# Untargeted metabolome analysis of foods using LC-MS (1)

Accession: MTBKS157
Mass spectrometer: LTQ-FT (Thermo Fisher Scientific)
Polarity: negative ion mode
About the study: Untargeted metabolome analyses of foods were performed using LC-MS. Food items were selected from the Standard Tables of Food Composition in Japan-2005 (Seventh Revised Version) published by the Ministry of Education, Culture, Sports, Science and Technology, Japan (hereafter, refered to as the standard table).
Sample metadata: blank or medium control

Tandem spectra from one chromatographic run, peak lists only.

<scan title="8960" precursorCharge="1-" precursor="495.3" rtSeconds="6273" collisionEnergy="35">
<mz_values>431.1 433.8 437.4 449.2 451.6 459.4 476.7 477.5 478.5 479.3</mz_values>
<intensity_values>45 24 36 37 56 31 88 100 41 32</intensity_values>
</scan>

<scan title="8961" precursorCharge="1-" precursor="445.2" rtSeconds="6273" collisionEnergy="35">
<mz_values>251.7 353.4 377.2 388.4 389.4 400.3 401.4 407.3 409.5 426.8</mz_values>
<intensity_values>32 58 33 82 53 37 100 35 30 98</intensity_values>
</scan>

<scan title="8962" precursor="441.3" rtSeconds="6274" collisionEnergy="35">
<mz_values>347.4 367.5 377.1 381.4 394.6 395.3 397.3 405.4 422.8 423.5</mz_values>
<intensity_values>38 28 21 38 32 71 38 26 21 100</intensity_values>
</scan>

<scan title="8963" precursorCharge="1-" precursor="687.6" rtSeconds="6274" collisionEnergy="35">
<mz_values>641.8 669.6</mz_values>
<intensity_values>100 7</intensity_values>
</scan>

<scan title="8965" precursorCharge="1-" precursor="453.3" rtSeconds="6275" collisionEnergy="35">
<mz_values>407.4 435.0</mz_values>
<intensity_values>100 6</intensity_values>
</scan>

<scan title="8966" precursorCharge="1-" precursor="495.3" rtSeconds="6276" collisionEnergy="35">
<mz_values>431.1 433.6 437.4 451.4 457.3 476.5 477.4 478.6 479.3 480.3</mz_values>
<intensity_values>32 20 50 19 12 35 100 36 54 19</intensity_values>
</scan>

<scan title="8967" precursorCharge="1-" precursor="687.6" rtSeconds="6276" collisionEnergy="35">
<mz_values>641.7 651.3</mz_values>
<intensity_values>100 7</intensity_values>
</scan>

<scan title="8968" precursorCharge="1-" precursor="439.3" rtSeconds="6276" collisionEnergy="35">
<mz_values>189.1 307.2 347.3 353.1 387.3 396.3 397.3 405.3 422.7 423.4</mz_values>
<intensity_values>19 19 17 18 21 41 86 18 25 100</intensity_values>
</scan>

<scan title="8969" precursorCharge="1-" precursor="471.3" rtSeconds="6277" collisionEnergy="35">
<mz_values>149.0 325.5 357.2 399.3 411.3 415.4 417.3 427.2 452.5 455.3</mz_values>
<intensity_values>55 15 17 70 35 17 40 100 18 49</intensity_values>
</scan>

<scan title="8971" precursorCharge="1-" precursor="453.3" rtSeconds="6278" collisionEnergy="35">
<mz_values>407.4 435.1</mz_values>
<intensity_values>100 7</intensity_values>
</scan>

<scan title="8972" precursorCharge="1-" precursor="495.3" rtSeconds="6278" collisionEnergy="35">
<mz_values>241.0 431.1 433.6 437.6 451.7 459.6 476.6 477.5 478.4 479.3</mz_values>
<intensity_values>14 29 15 23 19 19 38 100 34 51</intensity_values>
</scan>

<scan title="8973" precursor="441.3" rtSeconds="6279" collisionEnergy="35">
<mz_values>335.4 347.4 349.2 378.4 383.4 387.5 397.4 413.5 422.2 423.4</mz_values>
<intensity_values>24 12 20 11 10 10 12 10 13 100</intensity_values>
</scan>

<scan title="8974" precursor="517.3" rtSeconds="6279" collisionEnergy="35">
<mz_values>463.5 471.2 499.5</mz_values>
<intensity_values>100 9 9</intensity_values>
</scan>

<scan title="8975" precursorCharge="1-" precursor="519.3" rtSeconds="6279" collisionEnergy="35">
<mz_values>265.1 463.4 465.4 475.4 476.4 477.4 501.4 502.4 503.5 504.6</mz_values>
<intensity_values>12 30 23 31 11 5 100 46 38 14</intensity_values>
</scan>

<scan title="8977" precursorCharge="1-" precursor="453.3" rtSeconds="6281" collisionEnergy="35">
<mz_values>407.3</mz_values>
<intensity_values>100</intensity_values>
</scan>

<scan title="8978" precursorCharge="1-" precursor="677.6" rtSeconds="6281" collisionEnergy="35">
<mz_values>479.5 601.5 615.9 617.3 623.5 632.0 632.7 641.0 641.8 659.8</mz_values>
<intensity_values>24 26 97 30 30 31 30 44 30 100</intensity_values>
</scan>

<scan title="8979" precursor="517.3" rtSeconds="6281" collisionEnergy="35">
<mz_values>463.4 481.3 499.4 501.5</mz_values>
<intensity_values>100 4 7 4</intensity_values>
</scan>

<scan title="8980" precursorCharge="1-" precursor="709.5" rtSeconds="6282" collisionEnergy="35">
<mz_values>387.4 655.3 664.9 666.0 671.5 673.3 690.9 691.6</mz_values>
<intensity_values>100 16 19 5 5 5 15 12</intensity_values>
</scan>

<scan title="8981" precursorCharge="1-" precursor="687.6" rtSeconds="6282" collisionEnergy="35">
<mz_values>641.7 669.6</mz_values>
<intensity_values>100 4</intensity_values>
</scan>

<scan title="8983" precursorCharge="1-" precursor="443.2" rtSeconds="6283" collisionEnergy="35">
<mz_values>337.3 339.4 353.3 387.5 389.6 391.3 399.4 407.4 424.5 425.4</mz_values>
<intensity_values>46 24 100 76 30 33 56 60 44 53</intensity_values>
</scan>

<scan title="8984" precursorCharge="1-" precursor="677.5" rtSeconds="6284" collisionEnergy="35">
<mz_values>387.4 448.3 559.6 603.5 615.7 631.5 633.4 641.5 659.6 660.3</mz_values>
<intensity_values>13 9 10 15 63 29 41 41 100 32</intensity_values>
</scan>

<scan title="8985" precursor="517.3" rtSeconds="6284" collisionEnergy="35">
<mz_values>463.4 499.0</mz_values>
<intensity_values>100 5</intensity_values>
</scan>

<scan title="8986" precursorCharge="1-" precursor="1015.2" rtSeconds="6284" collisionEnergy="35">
<mz_values>590.4 899.1 929.4 938.0 944.4 946.9 977.3 980.1 980.8 998.3</mz_values>
<intensity_values>91 42 79 38 40 70 32 73 100 81</intensity_values>
</scan>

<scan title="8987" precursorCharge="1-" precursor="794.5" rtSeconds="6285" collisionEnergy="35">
<mz_values>466.2 748.9 749.8 750.6</mz_values>
<intensity_values>4 9 53 100</intensity_values>
</scan>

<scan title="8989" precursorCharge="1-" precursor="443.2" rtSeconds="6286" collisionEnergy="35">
<mz_values>259.5 295.3 335.4 353.3 363.3 375.3 387.5 389.5 399.4 407.5</mz_values>
<intensity_values>23 34 40 76 24 34 69 32 100 22</intensity_values>
</scan>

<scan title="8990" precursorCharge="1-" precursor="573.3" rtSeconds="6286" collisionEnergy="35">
<mz_values>519.5</mz_values>
<intensity_values>100</intensity_values>
</scan>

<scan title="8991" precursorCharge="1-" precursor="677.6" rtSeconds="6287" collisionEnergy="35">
<mz_values>592.3 612.9 615.8 622.7 632.1 632.8 633.7 641.6 658.6 659.8</mz_values>
<intensity_values>11 16 100 11 43 12 23 47 16 88</intensity_values>
</scan>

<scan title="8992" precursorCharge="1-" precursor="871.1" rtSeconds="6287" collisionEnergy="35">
<mz_values>283.0 299.0 356.8 372.7 447.1 461.8 737.9 740.4 812.5 852.8</mz_values>
<intensity_values>33 58 100 37 36 33 43 25 45 24</intensity_values>
</scan>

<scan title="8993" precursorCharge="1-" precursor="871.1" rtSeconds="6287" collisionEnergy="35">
<mz_values>299.2 357.1 359.2 373.0 374.0 601.3 779.6 804.3 829.0 855.8</mz_values>
<intensity_values>100 77 55 72 77 49 54 51 47 94</intensity_values>
</scan>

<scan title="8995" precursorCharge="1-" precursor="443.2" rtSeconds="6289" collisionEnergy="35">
<mz_values>277.3 335.4 337.3 353.4 387.5 398.4 399.4 407.3 424.9 425.5</mz_values>
<intensity_values>36 25 40 74 97 34 100 79 47 29</intensity_values>
</scan>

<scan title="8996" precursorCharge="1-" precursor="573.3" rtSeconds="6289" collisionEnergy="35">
<mz_values>519.4</mz_values>
<intensity_values>100</intensity_values>
</scan>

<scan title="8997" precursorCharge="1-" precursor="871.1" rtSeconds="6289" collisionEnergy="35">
<mz_values>266.9 283.1 297.1 299.1 333.3 357.1 373.0 446.7 817.1 825.8</mz_values>
<intensity_values>15 20 27 44 18 100 54 15 24 33</intensity_values>
</scan>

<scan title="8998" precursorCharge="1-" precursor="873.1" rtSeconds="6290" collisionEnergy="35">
<mz_values>283.1 296.8 299.0 357.0 373.1 373.9 375.1 829.0 854.8 855.7</mz_values>
<intensity_values>28 26 40 54 100 43 29 70 52 44</intensity_values>
</scan>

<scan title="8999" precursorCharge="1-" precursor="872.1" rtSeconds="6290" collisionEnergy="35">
<mz_values>299.2 300.0 357.2 358.1 372.9 373.9 446.4 786.7 825.4 853.6</mz_values>
<intensity_values>100 26 94 27 51 24 22 23 45 27</intensity_values>
</scan>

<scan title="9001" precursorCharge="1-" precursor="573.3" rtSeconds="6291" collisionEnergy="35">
<mz_values>519.5</mz_values>
<intensity_values>100</intensity_values>
</scan>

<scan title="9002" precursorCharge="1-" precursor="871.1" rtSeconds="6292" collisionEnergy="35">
<mz_values>267.1 299.0 357.1 373.1 791.3 826.2 826.9 828.2 834.0 841.0</mz_values>
<intensity_values>13 62 100 47 15 24 44 46 28 18</intensity_values>
</scan>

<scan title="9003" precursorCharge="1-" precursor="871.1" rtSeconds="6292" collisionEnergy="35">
<mz_values>299.2 300.3 357.0 358.0 359.1 373.1 811.8 818.5 829.4 854.7</mz_values>
<intensity_values>100 26 51 51 26 84 29 25 29 27</intensity_values>
</scan>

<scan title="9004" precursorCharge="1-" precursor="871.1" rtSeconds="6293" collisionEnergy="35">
<mz_values>299.1 300.1 357.2 373.2 797.7 809.9 833.0 835.5 838.8 855.1</mz_values>
<intensity_values>100 41 33 98 36 31 24 42 30 33</intensity_values>
</scan>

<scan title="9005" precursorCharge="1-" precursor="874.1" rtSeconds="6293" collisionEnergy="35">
<mz_values>299.1 358.5 373.0 376.4 489.3 721.7 813.2 831.1 837.1 855.9</mz_values>
<intensity_values>42 30 100 29 27 27 38 45 28 51</intensity_values>
</scan>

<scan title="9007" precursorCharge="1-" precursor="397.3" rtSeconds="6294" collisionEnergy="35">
<mz_values>325.4 335.4 339.4 343.4 351.4 353.3 379.3</mz_values>
<intensity_values>52 5 11 100 8 6 12</intensity_values>
</scan>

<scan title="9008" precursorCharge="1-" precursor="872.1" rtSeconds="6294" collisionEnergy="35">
<mz_values>299.2 300.2 357.2 358.1 373.1 446.5 567.5 786.3 835.3 853.8</mz_values>
<intensity_values>100 80 97 40 39 44 38 42 62 90</intensity_values>
</scan>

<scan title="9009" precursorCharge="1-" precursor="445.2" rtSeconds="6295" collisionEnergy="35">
<mz_values>283.1 339.3 353.2 355.1 389.3 399.3 401.6 409.3 427.0 439.3</mz_values>
<intensity_values>30 24 30 100 33 30 29 26 31 28</intensity_values>
</scan>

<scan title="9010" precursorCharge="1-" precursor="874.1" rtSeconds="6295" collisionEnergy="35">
<mz_values>301.2 357.1 358.2 375.0 805.4 810.8 813.0 827.3 855.8 856.9</mz_values>
<intensity_values>41 54 39 31 48 31 33 28 100 35</intensity_values>
</scan>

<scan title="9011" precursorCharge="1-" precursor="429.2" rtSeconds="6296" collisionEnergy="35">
<mz_values>143.8 161.1 263.0 339.4 341.2 357.4 385.0 393.3 411.3 413.7</mz_values>
<intensity_values>13 9 16 74 100 50 11 44 91 23</intensity_values>
</scan>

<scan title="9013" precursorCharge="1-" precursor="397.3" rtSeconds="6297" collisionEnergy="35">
<mz_values>311.2 325.5 335.1 339.4 343.3 351.5 353.2 361.4 378.6 379.4</mz_values>
<intensity_values>5 59 10 11 100 11 11 8 7 10</intensity_values>
</scan>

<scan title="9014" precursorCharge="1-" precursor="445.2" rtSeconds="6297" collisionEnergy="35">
<mz_values>337.2 353.1 355.1 373.3 380.9 388.5 389.5 400.3 401.5 427.4</mz_values>
<intensity_values>29 38 100 21 24 38 31 37 37 30</intensity_values>
</scan>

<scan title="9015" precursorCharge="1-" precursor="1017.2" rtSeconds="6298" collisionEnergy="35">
<mz_values>587.5 668.6 673.1 686.7 705.9 937.0 972.0 975.0 980.2 998.3</mz_values>
<intensity_values>14 17 22 23 21 32 19 64 100 28</intensity_values>
</scan>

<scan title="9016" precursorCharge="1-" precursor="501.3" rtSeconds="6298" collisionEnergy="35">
<mz_values>179.1 389.4 429.5 447.3 455.2 457.5 463.5 465.1 483.2</mz_values>
<intensity_values>6 90 5 100 5 10 5 6 24</intensity_values>
</scan>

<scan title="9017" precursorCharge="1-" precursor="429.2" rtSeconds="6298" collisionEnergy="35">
<mz_values>310.8 325.5 337.2 339.3 341.4 343.3 357.2 385.4 392.9 411.2</mz_values>
<intensity_values>15 15 30 36 96 14 17 21 17 100</intensity_values>
</scan>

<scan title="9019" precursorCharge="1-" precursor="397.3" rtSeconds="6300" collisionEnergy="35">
<mz_values>295.2 325.4 337.0 339.4 343.3 351.3 353.1 378.8 379.5</mz_values>
<intensity_values>7 68 9 13 100 10 16 12 28</intensity_values>
</scan>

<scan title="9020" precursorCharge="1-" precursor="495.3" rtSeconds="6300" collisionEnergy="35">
<mz_values>240.8 431.1 433.7 451.5 459.5 476.4 477.5 478.4 479.3 480.4</mz_values>
<intensity_values>17 32 17 16 23 13 100 24 62 15</intensity_values>
</scan>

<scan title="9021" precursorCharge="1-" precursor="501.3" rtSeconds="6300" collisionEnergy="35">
<mz_values>179.0 389.4 447.3 457.4 465.4 483.1</mz_values>
<intensity_values>9 100 87 5 5 29</intensity_values>
</scan>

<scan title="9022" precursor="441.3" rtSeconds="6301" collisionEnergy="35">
<mz_values>373.4 378.6 379.3 383.4 396.2 397.3 403.4 405.4 423.4 437.1</mz_values>
<intensity_values>19 18 18 14 21 12 15 12 100 11</intensity_values>
</scan>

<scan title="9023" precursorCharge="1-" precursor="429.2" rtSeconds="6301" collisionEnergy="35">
<mz_values>323.3 339.4 341.3 357.3 371.2 384.4 385.2 393.4 411.3 414.4</mz_values>
<intensity_values>14 66 100 28 15 14 24 18 73 19</intensity_values>
</scan>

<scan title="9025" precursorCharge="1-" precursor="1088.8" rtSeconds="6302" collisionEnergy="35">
<mz_values>712.7 758.7 759.4 1042.7 1043.7 1066.0</mz_values>
<intensity_values>25 75 14 100 67 46</intensity_values>
</scan>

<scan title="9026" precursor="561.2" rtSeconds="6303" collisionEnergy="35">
<mz_values>401.2 472.6 474.0 486.8 499.0 514.9 515.6 516.9 518.1 550.8</mz_values>
<intensity_values>23 77 56 100 98 27 30 53 49 86</intensity_values>
</scan>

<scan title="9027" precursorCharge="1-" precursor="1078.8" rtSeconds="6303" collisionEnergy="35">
<mz_values>697.8 748.3 749.4 750.4 826.5 918.2 933.5 991.1 1005.8 1051.9</mz_values>
<intensity_values>31 100 41 55 35 71 58 34 36 14</intensity_values>
</scan>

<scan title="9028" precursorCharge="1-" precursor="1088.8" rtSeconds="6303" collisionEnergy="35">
<mz_values>713.6 759.4 760.8 939.2 943.3 1000.9 1043.7 1044.6 1079.7 1080.6</mz_values>
<intensity_values>21 8 7 9 21 10 100 83 32 7</intensity_values>
</scan>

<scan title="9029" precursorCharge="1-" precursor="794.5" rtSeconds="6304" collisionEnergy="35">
<mz_values>524.0 650.1 662.5 705.9 722.8 749.5 750.5 753.3 773.0</mz_values>
<intensity_values>31 27 5 7 5 28 100 13 18</intensity_values>
</scan>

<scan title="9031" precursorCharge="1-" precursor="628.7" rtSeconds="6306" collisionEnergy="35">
<mz_values>336.9 482.1 482.7</mz_values>
<intensity_values>37 45 100</intensity_values>
</scan>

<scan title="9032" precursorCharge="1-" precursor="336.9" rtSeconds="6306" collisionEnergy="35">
<mz_values>146.8 190.9 262.9 292.8</mz_values>
<intensity_values>14 100 6 60</intensity_values>
</scan>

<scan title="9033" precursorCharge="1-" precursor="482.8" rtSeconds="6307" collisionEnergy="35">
<mz_values>191.0 336.8</mz_values>
<intensity_values>5 100</intensity_values>
</scan>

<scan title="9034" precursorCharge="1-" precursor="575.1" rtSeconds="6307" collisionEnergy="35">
<mz_values>501.1 519.1 530.2 531.2</mz_values>
<intensity_values>21 4 9 100</intensity_values>
</scan>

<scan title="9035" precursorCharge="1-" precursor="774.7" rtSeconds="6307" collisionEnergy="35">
<mz_values>336.8 482.6 628.4</mz_values>
<intensity_values>8 31 100</intensity_values>
</scan>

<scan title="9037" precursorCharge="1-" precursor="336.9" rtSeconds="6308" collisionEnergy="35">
<mz_values>146.9 190.9 262.9 292.8</mz_values>
<intensity_values>16 100 8 64</intensity_values>
</scan>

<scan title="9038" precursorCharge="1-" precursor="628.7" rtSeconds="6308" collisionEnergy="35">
<mz_values>336.8 481.9 482.7</mz_values>
<intensity_values>29 18 100</intensity_values>
</scan>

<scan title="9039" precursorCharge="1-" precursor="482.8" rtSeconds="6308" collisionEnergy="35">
<mz_values>190.8 336.2 336.9</mz_values>
<intensity_values>5 10 100</intensity_values>
</scan>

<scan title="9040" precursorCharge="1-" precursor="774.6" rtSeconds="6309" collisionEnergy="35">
<mz_values>337.0 481.8 482.7 626.9 627.8 628.5</mz_values>
<intensity_values>9 7 31 7 19 100</intensity_values>
</scan>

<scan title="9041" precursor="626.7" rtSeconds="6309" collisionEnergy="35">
<mz_values>334.8 336.3 336.9 480.6 482.8 535.7 536.7 552.8 570.6 582.7</mz_values>
<intensity_values>18 4 14 100 29 52 17 26 5 11</intensity_values>
</scan>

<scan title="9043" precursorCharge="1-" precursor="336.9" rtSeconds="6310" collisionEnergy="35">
<mz_values>146.8 190.9 262.9 292.8</mz_values>
<intensity_values>13 100 6 64</intensity_values>
</scan>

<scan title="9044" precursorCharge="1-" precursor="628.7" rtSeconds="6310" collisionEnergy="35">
<mz_values>336.8 482.5</mz_values>
<intensity_values>28 100</intensity_values>
</scan>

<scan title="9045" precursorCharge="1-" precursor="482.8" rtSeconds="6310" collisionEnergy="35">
<mz_values>191.0 336.8</mz_values>
<intensity_values>6 100</intensity_values>
</scan>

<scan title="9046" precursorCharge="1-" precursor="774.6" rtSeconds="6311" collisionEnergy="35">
<mz_values>336.9 482.0 482.7 626.6 628.0 628.6 684.7</mz_values>
<intensity_values>11 8 39 5 49 100 5</intensity_values>
</scan>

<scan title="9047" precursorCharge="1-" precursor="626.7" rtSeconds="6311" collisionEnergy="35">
<mz_values>334.8 336.8 480.6 482.0 482.7 535.7 536.7 552.7 570.5 582.7</mz_values>
<intensity_values>16 16 100 10 23 73 23 28 6 8</intensity_values>
</scan>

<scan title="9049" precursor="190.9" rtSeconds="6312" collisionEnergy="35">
<mz_values>146.8</mz_values>
<intensity_values>100</intensity_values>
</scan>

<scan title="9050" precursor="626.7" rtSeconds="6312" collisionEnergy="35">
<mz_values>334.9 336.9 479.9 480.7 481.8 482.7 535.8 536.8 552.7 582.7</mz_values>
<intensity_values>19 16 16 100 7 30 83 31 40 12</intensity_values>
</scan>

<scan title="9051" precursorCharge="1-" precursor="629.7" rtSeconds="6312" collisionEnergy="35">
<mz_values>336.8 482.7 483.6</mz_values>
<intensity_values>20 100 9</intensity_values>
</scan>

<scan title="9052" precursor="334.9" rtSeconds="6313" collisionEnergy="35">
<mz_values>188.9 190.9 290.8 308.8</mz_values>
<intensity_values>32 31 100 10</intensity_values>
</scan>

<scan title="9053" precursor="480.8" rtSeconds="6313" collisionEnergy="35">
<mz_values>190.9 334.8 336.9 374.9 392.7 436.8</mz_values>
<intensity_values>6 100 44 8 8 85</intensity_values>
</scan>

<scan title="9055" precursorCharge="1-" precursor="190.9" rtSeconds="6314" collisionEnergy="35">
<mz_values>146.9</mz_values>
<intensity_values>100</intensity_values>
</scan>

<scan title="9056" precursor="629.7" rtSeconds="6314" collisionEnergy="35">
<mz_values>336.8 482.6 483.6 584.8</mz_values>
<intensity_values>24 100 26 4</intensity_values>
</scan>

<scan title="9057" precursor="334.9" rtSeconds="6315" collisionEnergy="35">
<mz_values>145.0 188.9 191.0 260.9 290.9 308.9</mz_values>
<intensity_values>5 41 43 4 100 7</intensity_values>
</scan>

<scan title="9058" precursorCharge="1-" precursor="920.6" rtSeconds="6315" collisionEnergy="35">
<mz_values>482.6 628.4 772.9 773.8 774.4 830.6 846.5 874.0 876.3</mz_values>
<intensity_values>13 57 5 28 100 7 6 7 6</intensity_values>
</scan>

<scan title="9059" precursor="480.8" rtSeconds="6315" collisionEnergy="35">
<mz_values>334.8 336.8 374.9 392.8 436.7</mz_values>
<intensity_values>100 51 9 5 79</intensity_values>
</scan>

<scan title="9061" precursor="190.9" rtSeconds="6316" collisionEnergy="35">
<mz_values>146.9</mz_values>
<intensity_values>100</intensity_values>
</scan>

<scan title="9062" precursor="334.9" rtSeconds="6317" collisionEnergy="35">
<mz_values>145.0 188.9 190.8 260.9 290.8 308.8</mz_values>
<intensity_values>6 43 39 6 100 7</intensity_values>
</scan>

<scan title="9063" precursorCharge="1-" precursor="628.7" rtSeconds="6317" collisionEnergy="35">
<mz_values>336.8 482.7 483.7 584.9</mz_values>
<intensity_values>21 100 14 4</intensity_values>
</scan>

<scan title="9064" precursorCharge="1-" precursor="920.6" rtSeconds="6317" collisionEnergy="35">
<mz_values>336.8 482.7 627.9 628.5 773.6 774.5 830.4 846.5 876.5</mz_values>
<intensity_values>5 10 9 43 16 100 5 7 4</intensity_values>
</scan>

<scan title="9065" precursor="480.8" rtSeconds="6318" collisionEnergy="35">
<mz_values>190.8 334.8 336.8 374.8 392.8 436.7</mz_values>
<intensity_values>7 100 46 8 6 76</intensity_values>
</scan>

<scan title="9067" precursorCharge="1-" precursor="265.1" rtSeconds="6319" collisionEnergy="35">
<mz_values>96.8 221.0</mz_values>
<intensity_values>100 6</intensity_values>
</scan>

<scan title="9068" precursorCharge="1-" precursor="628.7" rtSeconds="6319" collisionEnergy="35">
<mz_values>336.8 337.9 338.9 482.7 483.7 484.7 586.0 587.0 612.7</mz_values>
<intensity_values>15 9 16 37 60 100 6 10 8</intensity_values>
</scan>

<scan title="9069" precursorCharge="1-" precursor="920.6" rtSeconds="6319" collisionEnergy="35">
<mz_values>482.8 628.5 773.8 774.5 776.0 846.4 873.9 876.4</mz_values>
<intensity_values>14 63 23 100 5 6 5 7</intensity_values>
</scan>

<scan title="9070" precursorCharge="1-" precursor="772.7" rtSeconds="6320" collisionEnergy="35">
<mz_values>336.8 480.6 482.8 626.5 628.7 681.8 682.7 698.6 728.5</mz_values>
<intensity_values>5 14 14 100 13 5 24 24 8</intensity_values>
</scan>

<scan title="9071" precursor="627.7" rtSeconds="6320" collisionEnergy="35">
<mz_values>334.9 335.9 336.9 480.6 481.7 482.6 536.8 537.7 552.7 582.8</mz_values>
<intensity_values>11 20 16 100 91 34 18 22 19 15</intensity_values>
</scan>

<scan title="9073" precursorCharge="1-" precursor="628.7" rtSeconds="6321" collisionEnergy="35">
<mz_values>336.8 338.0 338.9 482.7 483.6 484.7 586.7 587.6 612.7</mz_values>
<intensity_values>10 6 10 29 49 100 7 4 7</intensity_values>
</scan>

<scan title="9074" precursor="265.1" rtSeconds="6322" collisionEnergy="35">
<mz_values>96.8</mz_values>
<intensity_values>100</intensity_values>
</scan>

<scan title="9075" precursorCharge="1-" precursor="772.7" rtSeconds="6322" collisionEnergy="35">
<mz_values>337.0 480.6 482.6 625.9 626.5 628.7 681.8 682.7 698.6 726.6</mz_values>
<intensity_values>5 19 10 9 100 13 5 31 20 6</intensity_values>
</scan>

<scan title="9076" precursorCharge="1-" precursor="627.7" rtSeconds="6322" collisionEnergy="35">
<mz_values>335.9 336.8 480.7 481.7 482.6 483.7 537.8 553.6 583.2 609.6</mz_values>
<intensity_values>20 14 65 100 24 11 32 16 11 9</intensity_values>
</scan>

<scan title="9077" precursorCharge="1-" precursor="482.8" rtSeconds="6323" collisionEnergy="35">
<mz_values>336.8 337.9 437.7 438.9 439.9 461.4 465.8</mz_values>
<intensity_values>48 100 8 8 13 5 11</intensity_values>
</scan>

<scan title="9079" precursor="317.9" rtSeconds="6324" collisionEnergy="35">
<mz_values>127.9 171.8 243.8 273.9 299.8</mz_values>
<intensity_values>14 100 5 42 7</intensity_values>
</scan>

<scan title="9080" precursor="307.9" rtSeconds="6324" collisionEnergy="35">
<mz_values>262.9 263.9 289.9</mz_values>
<intensity_values>6 100 11</intensity_values>
</scan>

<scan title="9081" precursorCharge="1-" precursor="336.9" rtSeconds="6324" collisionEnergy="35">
<mz_values>191.0 191.9 248.2 263.8 292.1 293.2 293.9 309.7 319.8 328.8</mz_values>
<intensity_values>100 72 8 11 8 19 96 21 91 24</intensity_values>
</scan>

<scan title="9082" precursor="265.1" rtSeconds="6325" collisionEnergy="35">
<mz_values>96.9 190.8 218.8 220.9 234.4 236.7 246.8 247.8 254.1 264.9</mz_values>
<intensity_values>41 21 59 99 100 20 75 33 32 19</intensity_values>
</scan>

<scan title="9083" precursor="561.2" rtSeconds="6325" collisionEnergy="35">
<mz_values>486.7 489.7 515.0 516.8 517.7 531.9 538.9 539.9 542.8 548.1</mz_values>
<intensity_values>34 39 55 68 100 31 55 43 36 27</intensity_values>
</scan>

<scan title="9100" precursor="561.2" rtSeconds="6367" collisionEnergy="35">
<mz_values>307.5 347.8</mz_values>
<intensity_values>100 99</intensity_values>
</scan>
